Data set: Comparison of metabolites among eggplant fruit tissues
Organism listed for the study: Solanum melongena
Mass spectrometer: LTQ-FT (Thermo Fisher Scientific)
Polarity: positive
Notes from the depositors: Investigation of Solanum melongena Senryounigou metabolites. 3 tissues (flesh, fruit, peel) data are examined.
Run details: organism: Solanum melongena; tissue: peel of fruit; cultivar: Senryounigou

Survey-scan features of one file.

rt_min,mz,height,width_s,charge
17.15,357.118,4.7e3,12,-
17.15,1035.992,4.4e3,10,2
17.15,374.145,4.3e3,12,-
17.18,829.396,1.9e4,15,-
17.18,828.996,1.6e4,11,1
17.18,691.164,1.3e4,10,3
17.22,829.796,9.7e3,12,-
17.22,691.331,7.9e3,11,-
17.22,469.245,4.5e3,12,-
17.22,1036.242,4.3e3,12,-
17.28,900.016,4.7e3,18,-
17.38,472.245,3.2e4,20,-
17.38,1080.321,7.7e3,8,1
17.38,380.032,7.2e3,66,-
17.48,502.255,8.9e3,16,1
17.48,177.549,6.7e3,14,-
17.55,428.155,3.6e4,8,-
17.55,534.281,3.4e4,10,1
17.55,376.038,1.5e4,24,1
17.55,177.549,1.3e4,8,2
17.55,356.095,6.6e3,14,-
17.55,726.190,5.7e3,20,-
17.55,177.546,4.7e3,8,-
17.58,355.102,3.1e5,12,1
17.58,355.106,4.9e4,10,1
17.58,355.094,4.7e4,16,1
17.58,372.129,2.1e4,16,1
17.58,177.549,1.4e4,12,2
17.58,177.552,7.0e3,8,-
17.58,709.197,6.4e3,10,-
17.62,726.225,4.0e4,16,1
17.62,355.112,2.0e4,10,1
17.62,177.550,1.3e4,10,2
17.62,355.116,8.2e3,12,1
17.62,177.552,7.5e3,8,2
17.62,355.120,4.3e3,16,-
17.68,469.245,8.2e3,12,-
17.68,963.377,5.7e3,24,1
17.75,472.245,7.5e4,11,1
17.75,704.261,5.8e3,5,-
